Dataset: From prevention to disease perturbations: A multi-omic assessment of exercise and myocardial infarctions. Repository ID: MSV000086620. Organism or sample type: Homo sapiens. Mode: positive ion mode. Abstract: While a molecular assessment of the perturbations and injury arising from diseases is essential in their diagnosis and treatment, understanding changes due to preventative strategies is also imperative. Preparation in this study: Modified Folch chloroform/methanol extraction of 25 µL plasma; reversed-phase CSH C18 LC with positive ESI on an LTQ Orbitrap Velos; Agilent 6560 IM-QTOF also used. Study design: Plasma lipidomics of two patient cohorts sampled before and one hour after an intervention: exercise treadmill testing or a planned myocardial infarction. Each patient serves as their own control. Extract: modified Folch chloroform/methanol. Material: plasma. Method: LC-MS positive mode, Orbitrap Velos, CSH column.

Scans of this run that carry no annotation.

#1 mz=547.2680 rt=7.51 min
184.0732 -> 10000
104.1067 -> 4094
185.0767 -> 936
529.3472 -> 493
105.1100 -> 460
528.3449 -> 427
293.1779 -> 228

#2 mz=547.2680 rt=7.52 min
528.3424 -> 10000
529.3737 -> 6631
184.0404 -> 3418
491.1998 -> 1871
530.3223 -> 1426
487.4018 -> 435
293.1701 -> 416
185.1126 -> 269

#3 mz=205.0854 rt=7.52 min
205.0859 -> 10000
187.0310 -> 4465

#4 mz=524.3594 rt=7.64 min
505.4058 -> 10000
184.1354 -> 2793
506.2516 -> 1942
185.0758 -> 754

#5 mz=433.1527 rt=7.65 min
377.0530 -> 10000
335.1354 -> 4929
416.3936 -> 3782
320.9514 -> 3442
279.0863 -> 2607
415.0980 -> 2581
171.1779 -> 1105
244.9530 -> 1014
223.0486 -> 992
215.1532 -> 934
398.4263 -> 784
271.2635 -> 770
281.2019 -> 736
313.3312 -> 727
154.0971 -> 713
322.8208 -> 328
158.9973 -> 285
399.3483 -> 219

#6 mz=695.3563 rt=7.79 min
659.2380 -> 10000
686.7866 -> 5630
677.5864 -> 4731
678.6038 -> 3445
591.9349 -> 3271
639.0966 -> 2888
656.8607 -> 2764
634.3777 -> 2605
593.0646 -> 2181
269.1430 -> 2002
637.3634 -> 1992
556.5541 -> 1831
661.3807 -> 1716
624.6082 -> 1674
542.8630 -> 1586
282.2813 -> 1558
501.4686 -> 1388
676.9016 -> 1337

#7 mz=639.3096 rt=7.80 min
583.2488 -> 10000
582.2459 -> 3323
527.1865 -> 3071
526.1840 -> 1783
639.3116 -> 1527
394.0898 -> 934
395.0917 -> 666
393.0865 -> 595
525.1773 -> 404
338.0269 -> 365
337.0238 -> 352
471.1233 -> 266
581.2444 -> 250
339.0284 -> 248
470.1217 -> 238

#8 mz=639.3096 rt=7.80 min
582.3216 -> 10000
583.1257 -> 3467
581.6270 -> 2214
526.2405 -> 293

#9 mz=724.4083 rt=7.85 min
638.2762 -> 10000
706.4954 -> 2291
637.2685 -> 2189
707.4814 -> 1558
659.3044 -> 1176
663.0042 -> 974
639.3094 -> 877
666.2383 -> 638
325.1537 -> 622
705.5667 -> 514
621.2719 -> 379
664.2507 -> 340
688.0728 -> 334
680.3976 -> 283
453.1623 -> 271
451.3767 -> 233
433.2548 -> 222
584.2720 -> 219

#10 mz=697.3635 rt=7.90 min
525.1570 -> 10000
325.2112 -> 9252
659.2803 -> 8405
184.0724 -> 6933
582.2266 -> 4860
684.0873 -> 4107
671.2385 -> 3893
182.9443 -> 3645
317.9860 -> 3555
264.2744 -> 3429

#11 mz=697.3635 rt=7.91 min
637.2419 -> 10000
639.4246 -> 7459
325.3055 -> 4239
659.3871 -> 3339
369.3302 -> 3080
679.5197 -> 2307
641.2808 -> 2295
638.2078 -> 1641
678.4805 -> 1459
688.3880 -> 1259
660.5764 -> 1114
661.3936 -> 992
184.0860 -> 516
480.3454 -> 458
623.5242 -> 436
431.4055 -> 405
634.4652 -> 381
655.4960 -> 379

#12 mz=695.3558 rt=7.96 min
660.3103 -> 10000
677.4913 -> 8627
671.9584 -> 5166
678.5364 -> 4205
610.1594 -> 3449
635.6395 -> 2839
466.2137 -> 2713
522.5964 -> 2585
686.9124 -> 2403
664.9767 -> 2317
561.1173 -> 2182
659.4160 -> 2057
439.7189 -> 1978
279.3116 -> 1913
636.6433 -> 1726
605.2878 -> 1677
638.4557 -> 1674
587.7174 -> 1570

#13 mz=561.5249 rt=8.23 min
281.2293 -> 10000
280.2517 -> 5815
282.2135 -> 5210
264.1656 -> 1598
543.4171 -> 1360
542.4462 -> 1099
198.1016 -> 895
246.2496 -> 876
245.1310 -> 657
265.3014 -> 649
524.3228 -> 522
525.4088 -> 483
247.2347 -> 367
544.2846 -> 267
422.0927 -> 206

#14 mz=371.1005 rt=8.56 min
355.0699 -> 10000
266.9989 -> 9614
285.0095 -> 9370
281.0510 -> 1250
149.0447 -> 662
299.0614 -> 533
339.0386 -> 448
268.9771 -> 354

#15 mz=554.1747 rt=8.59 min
371.0780 -> 10000
537.2909 -> 4309
536.4567 -> 2192
519.1786 -> 2036
494.0940 -> 1898
491.2201 -> 1665
535.4034 -> 1029
518.2999 -> 986
496.2835 -> 978
465.2653 -> 958
495.3828 -> 898
469.0916 -> 724
493.1540 -> 557
517.4457 -> 526
434.6786 -> 506
481.2467 -> 503
480.3530 -> 417
508.9922 -> 413

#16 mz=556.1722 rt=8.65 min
539.4679 -> 10000
373.1340 -> 6331
538.5191 -> 5702
371.1710 -> 5069
537.4770 -> 4391
497.3730 -> 3379
519.3430 -> 2067
520.6100 -> 1940
498.3163 -> 1914
526.2888 -> 1858
496.2115 -> 1744
511.4597 -> 1584
470.9988 -> 1381
521.3563 -> 1089
465.3513 -> 1005
466.2241 -> 847
297.1989 -> 842
547.7327 -> 809

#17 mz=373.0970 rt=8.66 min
268.9960 -> 10000
357.0671 -> 9673
287.0065 -> 9585
266.9985 -> 2329
283.2624 -> 2300
285.0094 -> 2025
267.9995 -> 1655
286.0096 -> 1591
283.0482 -> 1462
149.0446 -> 737
301.0580 -> 637
270.9731 -> 553
284.2668 -> 426
341.0364 -> 377
186.0581 -> 372
281.0493 -> 314
316.7072 -> 261
129.8978 -> 240

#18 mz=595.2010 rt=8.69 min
184.0724 -> 10000
316.2004 -> 7452
104.1060 -> 5086
595.1931 -> 4363
559.4700 -> 3100
577.4710 -> 3076
128.9539 -> 2604
138.0576 -> 2404
527.9601 -> 2382
564.0305 -> 2217
307.3705 -> 2137
508.5279 -> 2118
464.7830 -> 1904
331.9481 -> 1900

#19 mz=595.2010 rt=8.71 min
577.5065 -> 10000
576.6722 -> 1683
559.5776 -> 1664
535.3303 -> 1183
537.1802 -> 717
393.4675 -> 602
513.1085 -> 583
558.8187 -> 536
463.5462 -> 492
481.4349 -> 474
405.4468 -> 472
536.4574 -> 465
578.3697 -> 464
316.2626 -> 420
509.5655 -> 376
475.4388 -> 342
317.2160 -> 318
510.5643 -> 316

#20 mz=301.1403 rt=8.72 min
283.3109 -> 10000
245.1772 -> 3095
282.1587 -> 2813
255.1374 -> 1447
241.1504 -> 1327
284.2746 -> 936
257.2534 -> 817
189.1295 -> 794
240.2145 -> 739
128.9384 -> 711
179.2263 -> 558
227.1026 -> 558
213.0192 -> 507

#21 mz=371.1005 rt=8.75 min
266.9988 -> 10000
355.0699 -> 9771
285.0095 -> 9292
281.0508 -> 1382
149.0447 -> 627
299.0613 -> 608
268.9792 -> 465
339.0385 -> 456

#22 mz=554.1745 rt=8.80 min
296.1972 -> 10000
295.1949 -> 3616
184.0726 -> 3254
297.2014 -> 2612
133.0854 -> 1656
128.9536 -> 1597
453.0051 -> 1449
273.1573 -> 1439
377.1885 -> 1430
213.2572 -> 1427
216.1033 -> 1406
274.0698 -> 1302
331.8479 -> 1286
316.6651 -> 1236
456.7074 -> 1165
301.8503 -> 1094

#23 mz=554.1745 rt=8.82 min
537.3945 -> 10000
495.5374 -> 7192
297.3047 -> 5044
296.2247 -> 4283
536.4182 -> 4081
496.2098 -> 4069
535.5422 -> 3936
295.2039 -> 3818
497.2892 -> 2810
468.9252 -> 2224
481.5129 -> 1459
517.9666 -> 1250
298.1353 -> 1140
400.2526 -> 1031
413.0958 -> 777
371.1802 -> 770
507.8082 -> 760
184.2350 -> 745

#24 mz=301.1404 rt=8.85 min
301.1414 -> 10000
245.0784 -> 124

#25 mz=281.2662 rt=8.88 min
263.2498 -> 10000
264.2175 -> 6650
245.2085 -> 4832
246.2298 -> 2888
184.1743 -> 443
221.2470 -> 386
156.1336 -> 345
128.0775 -> 328
142.0988 -> 326
170.1842 -> 326
179.2037 -> 319
163.1329 -> 305
149.1431 -> 290
198.1855 -> 285
135.0968 -> 275
224.1694 -> 264
210.2320 -> 251
109.1382 -> 239

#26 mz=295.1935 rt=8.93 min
277.2234 -> 10000
263.2743 -> 6199
278.3096 -> 1731
259.2324 -> 1414
245.3088 -> 1402
260.2415 -> 911
171.1298 -> 426
211.1616 -> 392
183.0508 -> 385
207.2093 -> 369
267.3314 -> 365
253.2527 -> 345
251.1675 -> 305
111.1461 -> 282
236.1041 -> 271
199.1893 -> 260
203.1856 -> 258
163.1702 -> 245

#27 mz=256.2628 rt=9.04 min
256.2616 -> 10000
88.0429 -> 1844
102.0631 -> 1675
116.0494 -> 734
130.0730 -> 334
144.1390 -> 305
186.1721 -> 283
158.1349 -> 246
200.1960 -> 178
100.0484 -> 171
83.0912 -> 168
97.1326 -> 108
135.1423 -> 99
139.1607 -> 94
109.1425 -> 77
121.1615 -> 66
93.1174 -> 64
114.1456 -> 58

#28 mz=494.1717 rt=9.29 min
445.1115 -> 10000
476.3435 -> 6943
475.3956 -> 4424
477.3491 -> 3728
409.2324 -> 1674
309.2665 -> 1251
295.2762 -> 1181
277.2271 -> 1091
435.4654 -> 1035
457.4558 -> 850
325.1978 -> 839
421.3405 -> 698
412.1981 -> 692
433.4273 -> 677
458.4341 -> 618
405.3935 -> 567
291.2357 -> 521
449.3095 -> 520

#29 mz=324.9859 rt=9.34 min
307.2702 -> 10000
306.2477 -> 5516
282.2689 -> 4171
270.0832 -> 4014
279.2086 -> 3484
293.1760 -> 2958
269.0747 -> 2106
265.3294 -> 1521
289.1758 -> 1457
246.1705 -> 1396
308.2082 -> 1278
225.1928 -> 1207
267.1919 -> 1190
205.0880 -> 1170
222.2647 -> 1023
309.9609 -> 985
280.1245 -> 912
177.1658 -> 888

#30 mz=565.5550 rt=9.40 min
283.2691 -> 10000
282.3032 -> 6504
284.2816 -> 6465
509.1397 -> 1075
266.2603 -> 341
265.2418 -> 237

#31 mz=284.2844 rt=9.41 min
266.2590 -> 10000
248.2651 -> 5933
267.2140 -> 422
164.1833 -> 289
213.2152 -> 280
178.2052 -> 276
227.2212 -> 272
192.2029 -> 259
199.2071 -> 257
249.2416 -> 243
150.1783 -> 242
185.2016 -> 222
171.2102 -> 219
142.1718 -> 216
128.1166 -> 208

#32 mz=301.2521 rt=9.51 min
301.2524 -> 10000
161.1184 -> 178

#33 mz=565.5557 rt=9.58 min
283.2802 -> 10000
282.3098 -> 5420
284.2450 -> 5278

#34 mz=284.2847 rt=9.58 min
266.2031 -> 10000
248.2702 -> 5723
213.2243 -> 287
227.2298 -> 265
164.2080 -> 260
178.1826 -> 245
199.1987 -> 244
185.1858 -> 240
150.1695 -> 231
267.1900 -> 216
171.2072 -> 207
192.2162 -> 206
128.1240 -> 205

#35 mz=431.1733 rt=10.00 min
375.0993 -> 10000
161.0091 -> 8608
311.3134 -> 6641
343.0122 -> 5283
318.9758 -> 4321
224.9881 -> 3687
320.9142 -> 2668
312.2958 -> 2327
413.3170 -> 2303
335.2166 -> 1954
179.0113 -> 1699
395.2157 -> 1014
361.0804 -> 930
342.0157 -> 775
371.2366 -> 688
243.0850 -> 668
341.1014 -> 638
255.1318 -> 632

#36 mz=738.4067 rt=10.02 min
548.2783 -> 10000
549.2921 -> 1931
653.1758 -> 1660
680.3748 -> 1504
720.4841 -> 1416
679.4064 -> 1020
721.4733 -> 970
694.0134 -> 775
678.4191 -> 737
530.3646 -> 663
695.1625 -> 651
681.1757 -> 636
719.8169 -> 629
213.0670 -> 606
677.7180 -> 588
656.2896 -> 538
532.5887 -> 498
640.5641 -> 492

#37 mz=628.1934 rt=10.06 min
371.0563 -> 10000
223.0226 -> 4731
445.1094 -> 3938
593.1033 -> 2925
610.4340 -> 2249
355.0286 -> 1899
611.3514 -> 1835
592.4042 -> 1111
415.1957 -> 973
543.1362 -> 958
207.1452 -> 822
546.5879 -> 726
241.1897 -> 594
388.8898 -> 582
619.9037 -> 508
609.3866 -> 490
568.5031 -> 430
584.3385 -> 421

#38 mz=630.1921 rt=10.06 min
373.1272 -> 10000
595.2471 -> 5708
510.3170 -> 5684
612.6180 -> 5381
545.2657 -> 4741
371.2337 -> 4417
223.0588 -> 4368
447.1664 -> 3931
372.2279 -> 3528
355.0987 -> 2834
613.4246 -> 2534
611.7552 -> 2267
225.0989 -> 1942
416.1996 -> 1322
594.2590 -> 1276
445.4721 -> 1235
360.2451 -> 1190
511.1628 -> 1177

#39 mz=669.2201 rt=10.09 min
611.4285 -> 10000
609.2679 -> 7444
582.4406 -> 5971
651.5582 -> 5920
633.4363 -> 5339
584.5473 -> 4508
298.3664 -> 4029
610.5261 -> 3732
652.9102 -> 3403
446.9548 -> 3374
608.3687 -> 2815
389.2363 -> 2725
660.4135 -> 2601
369.2816 -> 2372
606.1426 -> 2126
583.6197 -> 1874
280.3023 -> 1867
586.6608 -> 1788

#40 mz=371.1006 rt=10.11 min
266.9988 -> 10000
355.0698 -> 9966
285.0094 -> 9810
281.0508 -> 1418
149.0447 -> 690
299.0610 -> 597
339.0383 -> 553
268.9784 -> 412

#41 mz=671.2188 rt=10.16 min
586.1882 -> 10000
613.1853 -> 9952
653.6782 -> 7784
589.0215 -> 7712
627.1095 -> 4523
654.7277 -> 4374
597.3588 -> 3986
611.3536 -> 3873
610.6960 -> 3208
644.0598 -> 2635
449.0446 -> 2386
467.4396 -> 2365
652.3139 -> 2186
635.3641 -> 2070
609.6337 -> 2013
555.0637 -> 1920
663.3549 -> 1833
402.1738 -> 1821

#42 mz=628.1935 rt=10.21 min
371.1436 -> 10000
223.0250 -> 5151
445.1731 -> 3313
593.0809 -> 2439
609.5100 -> 2227
610.8735 -> 2112
355.1570 -> 1998
611.6144 -> 1310
415.2963 -> 919
592.3454 -> 728
583.7942 -> 712
601.4153 -> 622
240.8446 -> 533
569.2798 -> 521
545.7690 -> 478
543.0671 -> 473
570.4839 -> 457
590.7725 -> 414

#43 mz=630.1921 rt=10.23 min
612.8516 -> 10000
373.1710 -> 9321
595.4234 -> 5151
225.0819 -> 3862
545.0421 -> 3647
371.1833 -> 2900
447.2137 -> 2527
611.5250 -> 2415
357.0212 -> 2386
372.2284 -> 2078
572.5461 -> 1644
224.2143 -> 1641
545.8813 -> 1569
564.3950 -> 1313
445.1613 -> 1306
528.7208 -> 1182
529.7343 -> 1157
452.5294 -> 1083

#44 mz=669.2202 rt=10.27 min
611.2456 -> 10000
651.4263 -> 9141
583.9265 -> 5985
633.4172 -> 5265
389.2783 -> 4558
587.0889 -> 4302
609.0536 -> 3365
624.9492 -> 3273
650.5312 -> 2812
584.8101 -> 2609
354.4091 -> 2421
612.0829 -> 1711
610.1022 -> 1689
553.0473 -> 1659
613.2670 -> 1659
626.1271 -> 1577
513.4332 -> 1372
637.5979 -> 1316

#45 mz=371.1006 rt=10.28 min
266.9987 -> 10000
355.0696 -> 9614
285.0094 -> 9380
281.0508 -> 1287
149.0444 -> 682
268.9792 -> 511
128.9533 -> 466
339.0371 -> 464
147.1174 -> 420
161.1322 -> 386
299.0603 -> 365
162.1357 -> 292
148.1200 -> 289
123.1170 -> 273
310.3101 -> 269
260.2465 -> 255
133.0857 -> 238
257.2268 -> 234

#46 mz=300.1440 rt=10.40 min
282.2664 -> 10000
283.1891 -> 7301
264.2617 -> 3042
240.1294 -> 1699
272.1656 -> 1642
168.1298 -> 1118
256.2435 -> 1024
242.1919 -> 859
245.2060 -> 805
243.1940 -> 796
202.9938 -> 714
230.1861 -> 683
170.1086 -> 666
214.9077 -> 642
240.9189 -> 635
219.1276 -> 608
169.1722 -> 577
281.2284 -> 571

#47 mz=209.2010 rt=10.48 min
149.0257 -> 10000
191.0740 -> 8584
166.9697 -> 5229
139.1127 -> 1621
189.9428 -> 421
181.1621 -> 202

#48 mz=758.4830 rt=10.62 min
505.2872 -> 10000
741.5380 -> 6913
673.7211 -> 5584
503.1849 -> 5512
700.4042 -> 4654
280.9583 -> 4355
699.5125 -> 3963
739.4274 -> 3401
677.1763 -> 3305
672.9503 -> 3303
740.4504 -> 3120
698.2408 -> 2844
429.1918 -> 2619
184.0031 -> 2376
701.4230 -> 2349
639.8554 -> 2170
641.6147 -> 2091
736.3252 -> 2075

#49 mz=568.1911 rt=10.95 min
355.0699 -> 10000
281.0508 -> 7109
237.0790 -> 6250
223.0637 -> 3477
299.0615 -> 2313
415.0369 -> 1901
266.9980 -> 1721
149.0453 -> 1564
285.0094 -> 1559
341.0174 -> 1398
147.0648 -> 699
359.0303 -> 554
221.0818 -> 529
327.0685 -> 438
148.9159 -> 434
176.9614 -> 414
372.6589 -> 413
216.2442 -> 405

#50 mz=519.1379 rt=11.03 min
281.0510 -> 10000
149.0446 -> 4136
299.0615 -> 4014
147.0655 -> 2578
326.9656 -> 2324
415.0362 -> 2166
344.9764 -> 1583
221.0840 -> 1273
341.0167 -> 1156
223.0639 -> 640
359.0285 -> 554
167.0557 -> 270
225.0432 -> 265
207.0318 -> 238

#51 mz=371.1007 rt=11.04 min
266.9989 -> 10000
355.0700 -> 9966
285.0096 -> 9785
281.0511 -> 1389
149.0448 -> 767
299.0617 -> 622
339.0387 -> 473
268.9787 -> 342

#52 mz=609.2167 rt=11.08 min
324.2292 -> 10000
323.2257 -> 9297
325.2324 -> 1937
342.2398 -> 1036
341.2352 -> 996
390.3420 -> 280
252.7947 -> 274
219.1475 -> 267
225.9924 -> 258
126.9257 -> 245
189.8613 -> 233

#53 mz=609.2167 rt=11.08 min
324.1970 -> 10000
323.2032 -> 9951
325.1890 -> 1833
591.3724 -> 1530
342.1519 -> 677
592.3310 -> 640
341.1407 -> 537
523.8743 -> 530
551.3757 -> 482
527.2369 -> 415
549.3041 -> 357
386.9552 -> 304
590.3679 -> 299
303.0847 -> 268
446.3239 -> 236
550.6678 -> 204

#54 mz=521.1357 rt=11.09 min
505.0437 -> 10000
283.0310 -> 2961
281.0225 -> 2070
282.0992 -> 1063
502.4994 -> 743
301.0066 -> 626
503.5043 -> 617
299.0845 -> 494

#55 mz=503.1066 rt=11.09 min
281.0509 -> 10000
149.0447 -> 6978
415.0365 -> 4429
147.0655 -> 4377
299.0615 -> 3999
326.9656 -> 3223
344.9763 -> 2495
341.0175 -> 2361
221.0842 -> 2350
359.0282 -> 1004
167.0553 -> 487
239.0950 -> 408

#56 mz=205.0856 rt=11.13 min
205.0869 -> 10000
164.9199 -> 5880
194.9967 -> 4167
192.9790 -> 3950
193.9807 -> 3454
194.9781 -> 3353
201.0529 -> 1967

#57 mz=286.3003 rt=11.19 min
284.5804 -> 10000
88.1309 -> 691
102.1534 -> 682
89.1249 -> 262

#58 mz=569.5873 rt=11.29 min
285.3079 -> 10000
477.3671 -> 8184
286.2882 -> 6240
284.2548 -> 5483
476.3735 -> 2090
339.2456 -> 1987
338.3689 -> 1343
551.3730 -> 1014
431.4422 -> 807
430.4122 -> 507
459.2899 -> 300
363.3347 -> 240
429.3793 -> 224

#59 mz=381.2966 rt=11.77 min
363.4274 -> 10000
309.3353 -> 1807
351.4225 -> 1592
294.2280 -> 1205
295.2498 -> 906
323.0117 -> 886
321.0299 -> 840
291.3492 -> 828
350.2353 -> 777
296.0707 -> 711
283.3390 -> 633
193.1342 -> 590
165.1527 -> 513
322.1856 -> 497
336.9773 -> 490
273.3319 -> 485
345.1227 -> 482
109.1154 -> 468

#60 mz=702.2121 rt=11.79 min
355.0698 -> 10000
341.0173 -> 4580
281.0512 -> 3184
223.0637 -> 2922
285.0096 -> 1870
359.0284 -> 1790
266.9983 -> 1780
429.0872 -> 1417
299.0617 -> 1238
149.0452 -> 872
225.0428 -> 729
371.1024 -> 600
207.0316 -> 525
297.0823 -> 436
147.0652 -> 406
443.4600 -> 216
204.2065 -> 202
